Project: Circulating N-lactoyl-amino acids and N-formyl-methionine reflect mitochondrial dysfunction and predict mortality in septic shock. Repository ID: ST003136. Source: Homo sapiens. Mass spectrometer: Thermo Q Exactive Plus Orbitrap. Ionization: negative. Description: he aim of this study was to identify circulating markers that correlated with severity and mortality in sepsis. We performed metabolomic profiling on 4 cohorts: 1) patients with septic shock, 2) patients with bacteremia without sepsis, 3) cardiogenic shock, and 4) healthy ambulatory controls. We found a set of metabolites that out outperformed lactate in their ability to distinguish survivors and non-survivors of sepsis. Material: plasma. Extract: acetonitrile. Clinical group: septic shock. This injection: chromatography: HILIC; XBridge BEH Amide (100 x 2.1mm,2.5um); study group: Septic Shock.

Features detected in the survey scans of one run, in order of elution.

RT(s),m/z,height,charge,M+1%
419,158.970,2.9e4,-,-
420,100.986,2.9e5,-,-
420,174.041,9.2e4,-,-
420,140.962,4.3e4,-,-
420,335.036,3.4e4,-,-
421,97.041,4.4e5,-,-
421,118.942,6.1e4,-,-
421,521.036,4.3e4,-,-
422,342.997,4.3e4,-,-
422,220.887,3.6e4,-,-
422,398.990,3.3e4,-,-
424,307.151,1.1e5,-,-
424,203.068,6.6e4,-,-
424,146.046,6.2e4,-,-
424,164.978,4.1e4,-,-
425,103.004,8.9e4,-,-
425,313.172,5.1e4,-,-
425,140.012,3.8e4,-,-
426,135.030,4.4e5,-,-
426,179.056,3.3e5,1,8
426,239.017,2.2e5,-,-
426,155.066,1.1e5,-,-
426,185.076,4.3e4,-,-
427,195.051,4.4e5,1,7
427,132.030,2.1e5,-,-
427,131.046,1.1e5,-,-
427,503.162,5.7e4,-,-
427,320.062,4.6e4,-,-
427,180.952,3.1e4,-,-
429,149.045,1.1e5,-,-
429,107.046,8.6e4,-,-
429,328.027,3.1e4,-,-
430,163.025,5.6e4,-,-
430,221.060,3.6e4,-,-
431,145.062,3.1e5,1,7
431,202.120,4.2e4,-,-
431,137.996,3.3e4,-,-
431,332.961,3.3e4,-,-
434,220.945,8.4e4,-,-
434,105.019,3.4e4,-,-
434,116.960,3.2e4,-,-
435,182.032,2.4e5,-,-
435,113.024,1.3e5,-,-
435,116.973,1.1e5,-,-
435,167.021,9.6e4,-,-
435,104.036,7.4e4,-,-
435,82.954,4.0e4,-,-
435,139.026,3.7e4,-,-
435,176.044,3.6e4,-,-
436,223.020,1.7e5,-,-
436,155.046,7.9e4,-,-
436,141.012,4.6e4,-,-
436,127.051,3.6e4,-,-
440,302.948,5.3e4,-,-
440,360.990,3.2e4,-,-
440,217.030,3.1e4,-,-
442,193.035,1.6e5,1,9
442,221.053,3.6e4,-,-
442,242.052,3.2e4,-,-
443,246.981,3.3e5,1,6
443,146.966,1.1e5,-,-
443,182.989,5.7e4,-,-
444,142.996,9.1e4,-,-
444,368.976,6.4e4,-,-
444,196.983,4.7e4,-,-
444,352.946,4.4e4,-,-
446,310.979,3.9e4,-,-
447,263.013,1.7e5,-,-
447,345.016,1.0e5,-,-
447,262.955,1.0e5,-,-
447,261.146,7.5e4,-,-
448,181.010,6.2e5,1,5
448,328.985,1.4e5,-,-
448,305.023,1.2e5,-,-
448,387.026,5.4e4,-,-
450,286.974,1.1e5,-,-
450,410.987,6.9e4,-,-
450,344.958,5.8e4,-,-
450,270.943,4.9e4,-,-
450,143.991,3.8e4,-,-
450,426.961,3.3e4,-,-
450,384.951,3.3e4,-,-
451,450.979,3.2e4,-,-
451,492.991,3.0e4,-,-
452,215.033,8.9e4,-,-
455,201.136,2.4e5,1,10
455,183.016,5.0e4,-,-
455,223.118,3.0e4,-,-
456,283.139,4.1e4,-,-
456,141.023,3.7e4,-,-
457,204.971,1.8e5,-,-
457,134.047,1.1e5,-,-
457,144.976,4.5e4,-,-
457,204.913,3.0e4,-,-
464,446.964,5.8e4,-,-
466,91.030,1.7e5,-,-
466,141.013,3.0e4,-,-
468,118.970,3.6e4,-,-
469,282.958,2.4e5,-,-
469,200.955,6.0e4,-,-
470,260.976,2.1e5,1,8
470,364.961,1.2e5,-,-
476,298.932,1.1e5,-,-
476,320.914,3.3e4,-,-
477,380.935,6.0e4,-,-
478,269.123,4.0e4,-,-
480,187.120,1.5e5,-,-
482,91.030,1.8e5,-,-
482,213.086,6.2e4,-,-
483,255.108,4.8e5,1,8
483,277.089,1.1e5,-,-
483,397.048,3.2e4,-,-
485,195.086,1.4e5,-,-
485,337.111,1.0e5,-,-
485,375.066,7.9e4,-,-
485,369.198,6.3e4,-,-
485,419.114,5.5e4,-,-
485,305.048,5.2e4,-,-
485,359.093,4.9e4,-,-
485,174.102,4.0e4,-,-
485,156.078,3.7e4,-,-
485,178.059,3.2e4,-,-
485,231.063,3.0e4,-,-
486,271.082,7.8e4,-,-
486,197.093,3.0e4,-,-
487,293.063,1.4e5,-,-
488,133.014,1.0e6,-,-
488,155.002,1.0e6,-,-
488,341.192,1.1e5,-,-
488,177.040,4.1e4,-,-
488,145.040,4.0e4,-,-
488,115.015,3.7e4,-,-
488,299.170,3.7e4,-,-
488,391.108,3.2e4,-,-
490,293.176,1.5e5,1,19
490,118.051,8.3e4,-,-
490,229.081,5.0e4,-,-
490,309.105,4.9e4,-,-
490,203.057,4.7e4,-,-
490,115.921,4.0e4,-,-
490,385.016,3.9e4,-,-
490,361.111,3.6e4,-,-
490,189.124,3.4e4,-,-
491,319.063,6.4e5,1,9
491,159.114,3.8e5,1,7
491,325.162,1.1e5,-,-
491,146.095,8.1e4,-,-
491,313.089,7.2e4,-,-
491,331.182,4.8e4,-,-
491,191.107,4.6e4,-,-
491,181.072,3.9e4,-,-
491,331.100,3.9e4,-,-
491,243.075,3.3e4,-,-
491,397.040,3.2e4,-,-
492,265.057,2.0e5,-,-
492,313.186,1.9e5,1,13
492,267.094,9.9e4,-,-
492,102.064,4.9e4,-,-
493,227.101,3.1e5,1,12
493,185.091,1.9e5,-,-
493,241.086,3.1e4,-,-
496,119.035,3.4e5,-,-
496,91.030,1.8e5,-,-
497,347.060,7.5e4,-,-
497,190.932,3.6e4,-,-
497,349.097,3.4e4,-,-
497,369.042,3.2e4,-,-
500,155.002,1.0e6,-,-
500,191.011,7.6e4,-,-
506,155.002,1.0e6,-,-
507,118.952,5.1e4,-,-
508,250.982,3.9e4,-,-
512,155.002,1.0e6,-,-
517,173.130,3.6e4,-,-
528,91.030,1.9e5,-,-
532,191.011,1.7e5,-,-
532,191.032,6.1e4,-,-
533,463.954,1.5e5,-,-
534,78.959,5.7e5,-,-
534,191.029,1.8e5,-,-
534,191.108,9.9e4,-,-
534,112.012,9.4e4,-,-
535,567.939,4.1e4,-,-
537,485.936,7.2e4,-,-
538,425.998,1.7e5,-,-
538,190.932,9.4e4,-,-
538,191.034,4.0e4,-,-
539,710.979,4.2e4,1,32
541,543.968,4.1e4,-,-
541,372.970,4.0e4,-,-
541,590.004,3.1e4,-,-
546,342.000,6.4e5,1,10
546,294.993,1.8e5,-,-
546,461.965,6.9e4,-,-
546,583.913,5.0e4,-,-
546,190.990,3.6e4,-,-
547,190.036,1.4e5,-,-
547,465.990,5.7e4,-,-
547,688.997,4.3e4,-,-
547,300.005,4.0e4,-,-
